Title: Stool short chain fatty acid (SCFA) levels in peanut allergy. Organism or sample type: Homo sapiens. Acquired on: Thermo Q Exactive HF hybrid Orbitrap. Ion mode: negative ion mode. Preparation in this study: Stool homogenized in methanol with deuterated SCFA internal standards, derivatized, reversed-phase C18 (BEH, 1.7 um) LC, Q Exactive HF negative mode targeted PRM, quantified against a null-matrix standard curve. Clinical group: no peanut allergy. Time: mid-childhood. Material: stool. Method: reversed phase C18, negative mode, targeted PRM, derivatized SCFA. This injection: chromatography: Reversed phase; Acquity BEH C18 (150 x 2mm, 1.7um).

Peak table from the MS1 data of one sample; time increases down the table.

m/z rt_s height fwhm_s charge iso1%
163.0395 241 2.5e4 3 - -
269.2129 241 2.3e4 5 - -
206.0571 241 2.1e4 2 - -
164.0348 241 2.0e4 2 - -
250.1452 241 2.1e4 8 - -
166.0617 241 1.2e4 2 - -
159.8861 242 1.5e4 4 - -
408.8427 243 1.5e4 3 - -
397.8267 244 2.5e4 3 - -
209.0666 244 2.4e4 5 - -
388.8425 244 2.3e4 4 - -
426.8294 244 2.2e4 3 - -
235.9922 244 2.0e4 3 - -
258.8571 244 2.0e4 3 - -
334.8427 244 2.0e4 2 - -
286.8417 244 2.0e4 3 - -
233.8563 244 1.9e4 3 - -
194.9054 244 1.9e4 3 - -
357.8392 244 1.9e4 4 - -
468.8178 244 1.8e4 3 - -
381.7877 244 1.8e4 2 - -
379.7873 244 1.7e4 2 - -
279.8616 244 1.6e4 4 - -
288.8594 244 1.5e4 2 - -
253.9039 244 1.4e4 4 - -
365.8153 244 1.4e4 4 - -
202.9287 244 1.3e4 2 - -
242.8876 244 1.3e4 4 - -
189.8507 244 1.2e4 2 - -
190.9476 244 1.2e4 4 - -
391.8609 244 1.2e4 2 - -
376.8864 244 1.1e4 6 - -
320.8915 244 2.6e4 7 - -
220.8491 244 2.6e4 3 - -
268.8689 244 2.5e4 4 - -
306.8597 244 2.5e4 7 - -
392.8706 244 2.4e4 19 - -
388.8012 244 2.4e4 5 - -
281.9147 244 2.4e4 9 - -
150.9337 244 2.3e4 7 - -
279.9552 244 2.3e4 56 - -
236.8780 244 2.2e4 4 - -
171.9312 244 2.1e4 3 - -
373.8490 244 2.0e4 4 - -
211.9144 244 2.0e4 12 - -
266.8733 244 1.9e4 8 - -
171.9464 244 1.8e4 4 - -
446.7670 244 1.8e4 3 - -
447.8277 244 1.8e4 8 - -
325.8686 244 1.8e4 5 - -
408.8485 244 1.8e4 5 - -
410.8432 244 1.7e4 5 - -
354.8296 244 1.6e4 3 - -
303.8968 244 1.6e4 11 - -
326.8551 244 1.6e4 11 - -
188.8873 244 1.6e4 18 - -
360.8815 244 1.5e4 5 - -
326.8804 244 1.4e4 4 - -
344.8514 244 1.4e4 2 - -
465.8248 244 1.3e4 5 - -
267.9093 244 1.2e4 27 - -
441.8100 244 9.7e3 2 - -
387.8347 245 2.2e4 6 - -
237.8882 245 2.2e4 9 - -
198.9213 245 1.7e4 6 - -
183.9128 245 1.5e4 10 - -
248.9222 245 1.5e4 7 - -
223.9000 245 1.4e4 5 - -
176.8837 245 1.4e4 4 - -
177.9404 245 1.2e4 4 - -
383.8579 245 9.6e3 4 - -
152.9247 245 2.5e4 13 - -
267.8485 245 2.3e4 19 - -
423.8506 245 2.0e4 6 - -
263.8898 245 2.0e4 8 - -
439.8151 245 2.0e4 5 - -
159.8594 245 2.0e4 8 - -
159.8932 245 2.0e4 18 - -
249.9424 245 1.9e4 7 - -
267.9533 245 1.9e4 7 - -
255.8224 245 1.9e4 14 - -
410.8133 245 1.5e4 27 - -
164.8949 245 1.5e4 14 - -
158.8924 245 1.4e4 15 - -
455.8222 245 1.4e4 8 - -
201.9421 245 1.4e4 5 - -
384.8579 245 1.3e4 7 - -
447.8146 245 1.2e4 7 - -
451.8091 245 1.1e4 6 - -
371.8498 245 9.5e3 4 - -
274.8594 246 2.5e4 6 - -
261.9201 246 2.3e4 10 - -
325.9071 246 2.0e4 13 - -
199.9211 246 2.0e4 6 - -
213.8731 246 1.9e4 10 - -
349.9022 246 1.8e4 9 - -
187.8885 246 1.4e4 21 - -
175.9413 246 1.3e4 14 - -
195.9068 246 1.3e4 14 - -
263.9156 246 1.2e4 3 - -
169.9070 246 1.0e4 7 - -
308.8590 246 8.6e3 2 - -
223.9016 246 2.0e4 6 - -
172.9292 246 1.7e4 18 - -
329.9078 246 1.6e4 12 - -
460.8581 246 1.3e4 16 - -
319.8898 246 1.2e4 10 - -
305.8762 246 1.1e4 3 - -
374.8473 246 1.0e4 6 - -
257.8196 246 1.6e4 15 - -
184.8894 246 1.4e4 28 - -
314.8512 246 1.4e4 4 - -
359.8533 246 1.3e4 22 - -
305.9004 246 1.1e4 6 - -
229.9526 246 1.1e4 5 - -
237.8977 246 1.1e4 3 - -
288.9150 246 1.0e4 5 - -
162.8385 246 9.4e3 6 - -
229.8744 246 2.0e4 34 - -
484.8352 246 1.9e4 9 - -
276.9224 246 1.4e4 6 - -
469.8705 246 1.2e4 4 - -
157.9306 246 9.5e3 8 - -
300.9097 246 8.1e3 3 - -
269.9066 247 1.8e4 17 - -
353.8568 247 1.8e4 7 - -
320.8716 247 1.3e4 16 - -
228.9942 247 1.1e4 4 - -
153.9326 247 8.7e3 1 - -
277.8772 247 2.4e4 39 - -
255.9512 247 2.2e4 58 - -
369.8614 247 2.1e4 62 - -
401.8828 247 2.0e4 8 - -
291.8656 247 1.8e4 25 - -
482.8126 247 1.8e4 11 - -
377.8582 247 1.7e4 24 - -
297.9251 247 1.4e4 10 - -
407.8998 247 1.0e4 7 - -
154.9230 247 9.0e3 17 - -
309.8801 247 1.4e4 30 - -
161.8934 247 1.3e4 16 - -
332.8975 247 1.2e4 14 - -
201.9322 247 1.2e4 15 - -
233.9993 247 1.1e4 3 - -
237.9077 247 9.9e3 1 - -
282.9501 247 2.5e4 12 - -
235.8616 247 2.4e4 14 - -
241.8923 247 2.3e4 39 - -
287.9063 247 2.0e4 52 - -
464.8793 247 1.8e4 12 - -
233.0069 247 1.7e4 4 - -
418.8466 247 1.7e4 15 - -
283.9298 247 1.3e4 37 - -
237.9247 247 1.2e4 54 - -
373.8880 247 1.1e4 5 - -
263.9123 247 9.1e3 3 - -
323.9389 247 8.6e3 8 - -
182.9882 247 7.9e3 1 - -
292.9095 248 2.6e4 36 - -
437.8491 248 2.4e4 59 - -
299.9914 248 2.3e4 3 - -
277.9070 248 1.9e4 16 - -
388.8920 248 1.7e4 55 - -
252.8838 248 1.7e4 18 - -
332.9327 248 1.3e4 3 - -
265.9110 248 2.5e4 17 - -
273.9237 248 2.2e4 20 - -
351.9015 248 1.5e4 23 - -
325.8629 248 1.4e4 26 - -
300.9235 248 8.0e3 2 - -
435.8949 249 1.5e4 11 - -
394.8426 249 9.6e3 7 - -
159.8862 249 7.7e3 2 - -
318.8757 249 2.2e4 13 - -
213.8875 249 1.6e4 14 - -
312.8590 249 1.1e4 4 - -
156.9151 249 8.0e3 2 - -
249.9194 249 1.6e4 22 - -
328.8954 249 1.6e4 83 - -
383.8522 249 1.5e4 7 - -
173.1179 249 1.1e4 42 - -
163.0395 249 1.1e4 3 - -
167.8362 249 9.5e3 15 - -
360.8818 249 8.6e3 1 - -
423.8439 249 7.7e3 1 - -
315.8644 249 1.8e4 31 - -
155.0455 249 1.2e4 22 - -
236.9124 249 1.2e4 28 - -
186.8924 249 9.4e3 2 - -
336.8914 249 9.2e3 3 - -
155.0307 249 8.7e3 2 - -
489.8720 249 7.6e3 5 - -
407.8730 250 1.5e4 23 - -
244.9399 250 9.5e3 14 - -
389.8925 250 8.4e3 2 - -
386.8632 250 1.1e4 11 - -
166.9073 250 9.7e3 2 - -
367.8157 250 7.9e3 4 - -
321.9043 250 1.6e4 62 - -
228.9030 250 8.8e3 2 - -
341.9063 250 8.3e3 2 - -
466.8750 250 7.8e3 4 - -
334.8608 250 7.2e3 3 - -
301.0311 250 7.1e3 2 - -
321.9431 250 2.2e4 25 - -
492.8067 250 1.9e4 15 - -
316.9066 250 1.5e4 65 - -
339.8853 250 1.5e4 9 - -
185.0064 250 9.3e3 11 - -
240.9032 250 7.8e3 3 - -
216.8713 250 7.7e3 2 - -
314.9246 250 7.4e3 2 - -
365.8899 251 2.5e4 22 - -
235.9626 251 2.1e4 27 - -
267.8874 251 1.5e4 23 - -
162.9329 251 8.9e3 2 - -
209.9292 251 7.9e3 8 - -
388.8012 251 7.9e3 4 - -
219.8455 251 7.7e3 3 - -
411.8944 251 2.4e4 39 - -
305.9181 251 2.0e4 66 - -
223.9021 251 1.6e4 5 - -
198.9214 251 1.2e4 5 - -
410.8434 251 8.2e3 2 - -
156.9151 251 8.0e3 4 - -
417.9259 251 1.3e4 27 - -
327.8977 251 1.1e4 34 - -
211.9080 251 9.8e3 6 - -
266.9098 251 8.4e3 9 - -
433.8376 251 8.2e3 2 - -
279.9024 251 7.5e3 3 - -
322.8638 251 7.0e3 1 - -
286.9128 251 1.8e4 6 - -
276.9226 251 1.3e4 8 - -
345.8648 251 1.1e4 1 - -
153.9326 251 9.3e3 2 - -
333.8781 251 8.1e3 2 - -
223.9181 251 7.3e3 2 - -
307.8755 252 8.1e3 2 - -
300.9325 252 8.7e3 4 - -
363.8895 252 8.4e3 3 - -
209.0759 252 7.8e3 3 - -
360.8816 252 6.1e3 4 - -
339.9123 252 2.5e4 4 - -
303.9504 252 1.5e4 27 - -
363.8702 252 1.4e4 48 - -
295.9058 252 1.1e4 22 - -
174.9143 253 2.4e4 14 - -
405.8768 253 2.0e4 29 - -
158.0145 253 1.1e4 21 - -
312.8589 253 9.2e3 5 - -
169.0865 253 8.6e3 18 - -
182.9882 253 8.0e3 2 - -
222.9062 253 8.0e3 11 - -
151.0393 253 7.8e3 5 - -
254.8805 253 7.4e3 7 - -
190.9492 253 7.4e3 3 - -
453.8563 253 7.1e3 3 - -
237.8975 253 8.7e3 5 - -
154.0139 253 6.6e3 3 - -
247.9628 253 1.7e4 39 - -
223.9022 253 1.7e4 6 - -
319.1165 253 1.3e4 6 - -
207.9859 253 7.8e3 2 - -
228.9942 254 7.3e3 4 - -
163.0395 254 1.1e4 26 - -
287.9132 255 9.8e3 21 - -
185.9157 255 9.0e3 6 - -
389.8924 255 7.4e3 2 - -
326.8804 255 6.9e3 5 - -
403.8792 255 2.4e4 42 - -
277.9146 255 2.1e4 28 - -
353.8570 255 1.1e4 10 - -
248.9223 255 1.0e4 6 - -
192.8902 255 7.6e3 4 - -
294.9153 255 8.7e3 7 - -
423.8437 255 7.5e3 3 - -
220.9128 255 6.4e3 2 - -
213.9038 255 6.1e3 3 - -
283.9474 256 1.4e4 39 - -
415.8674 256 1.4e4 29 - -
394.8426 256 9.3e3 2 - -
282.8803 256 8.5e3 5 - -
288.9151 256 8.5e3 7 - -
489.8719 256 8.4e3 1 - -
333.8781 256 7.8e3 6 - -
207.9187 256 2.0e4 50 - -
339.9112 256 1.9e4 4 - -
234.9344 256 1.1e4 38 - -
229.9526 256 8.3e3 6 - -
237.9078 256 9.9e3 25 - -
369.8445 257 8.1e3 2 - -
168.9197 257 8.0e3 2 - -
369.9063 257 2.3e4 38 - -
174.9155 257 1.9e4 6 - -
235.8634 257 1.6e4 6 - -
319.8898 257 1.0e4 2 - -
301.0311 257 1.0e4 31 - -
360.9750 257 8.7e3 2 - -
228.9942 257 8.1e3 12 - -
305.8612 257 7.8e3 7 - -
215.9265 257 7.3e3 5 - -
300.9325 257 7.0e3 2 - -
297.9251 257 6.3e3 2 - -
166.0139 257 1.4e4 2 - -
216.9094 257 8.0e3 6 - -
218.9634 257 6.1e3 2 - -
181.9372 257 1.7e4 31 - -
187.0972 257 1.2e4 38 - -
384.8757 257 7.8e3 11 - -
387.8766 257 7.2e3 3 - -
219.8454 257 7.1e3 2 - -
276.9227 258 1.5e4 5 - -
396.8827 258 1.1e4 11 - -
184.0247 258 8.5e3 8 - -
209.0760 258 8.4e3 2 - -
218.9703 258 9.7e3 11 - -
332.9226 258 9.6e3 6 - -
332.9327 258 9.2e3 23 - -
210.9369 258 7.5e3 6 - -
242.8876 258 6.2e3 2 - -
233.9362 258 6.1e3 3 - -
154.9180 258 2.6e4 73 - -
188.9072 258 1.5e4 51 - -
401.9262 258 8.9e3 3 - -
423.8502 258 7.1e3 4 - -
351.9175 258 6.9e3 3 - -
254.9268 258 5.9e3 3 - -
308.9076 258 5.5e3 2 - -
198.9215 258 7.7e3 2 - -
287.9192 258 7.0e3 2 - -
166.0139 259 1.4e4 4 - -
366.8882 259 1.1e4 32 - -
271.9023 259 8.3e3 12 - -
164.0347 259 7.9e3 12 - -
243.0107 259 7.7e3 16 - -
209.9292 259 7.3e3 8 - -
175.9413 259 7.1e3 4 - -
483.8550 259 6.6e3 3 - -
489.8720 259 9.2e3 35 - -
316.8879 259 2.0e4 64 - -
222.9837 259 1.5e4 39 - -
389.8924 259 7.5e3 7 - -
259.9197 259 7.1e3 2 - -
365.9028 259 6.2e3 5 - -
226.9277 260 1.8e4 34 - -
196.9467 260 1.2e4 39 - -
174.9335 260 7.2e3 7 - -
211.9080 260 7.1e3 7 - -
270.9489 260 6.5e3 4 - -
192.9708 260 9.4e3 12 - -
386.8632 260 8.6e3 8 - -
299.8282 260 8.0e3 2 - -
226.8978 260 6.6e3 3 - -
250.8844 260 8.6e3 7 - -
393.8503 260 6.6e3 4 - -
222.8860 260 4.9e3 1 - -
363.8894 260 9.7e3 9 - -
338.8597 260 8.4e3 11 - -
189.0529 260 7.8e3 10 - -
257.8571 260 7.1e3 4 - -
281.9146 260 6.6e3 2 - -
216.8892 260 5.9e3 4 - -
354.8966 261 1.1e4 20 - -
151.0393 261 8.7e3 4 - -
339.9124 261 1.8e4 7 - -
180.9307 261 6.6e3 2 - -
344.8224 261 6.4e3 3 - -
185.9157 261 6.3e3 3 - -
237.1075 261 6.2e3 4 - -
295.8822 261 1.0e4 37 - -
231.8714 261 8.6e3 5 - -
278.9715 261 8.0e3 13 - -
240.9031 261 7.9e3 2 - -
222.9617 261 7.3e3 2 - -
337.8948 261 6.0e3 3 - -
235.9901 262 2.2e4 18 - -
181.0156 262 1.3e4 19 - -
309.8947 262 6.5e3 2 - -
301.8785 262 5.8e3 3 - -
394.8425 262 5.6e3 1 - -
179.0345 262 5.4e3 3 - -
481.8776 262 7.6e3 3 - -
419.8892 262 5.3e3 2 - -
268.8689 262 6.2e3 2 - -
366.9314 262 5.9e3 3 - -
411.8556 263 9.5e3 33 - -
306.8594 263 9.0e3 4 - -
188.9489 263 7.2e3 2 - -
299.8282 263 6.0e3 2 - -
218.9703 263 8.6e3 41 - -
329.8391 263 8.5e3 18 - -
242.8763 263 7.5e3 80 - -
305.8612 263 7.3e3 3 - -
181.9170 263 1.3e4 83 - -
190.9492 263 7.4e3 4 - -
154.9459 263 5.9e3 2 - -
179.9022 263 5.5e3 2 - -
155.0707 263 7.5e3 6 - -
194.9328 263 6.7e3 4 - -
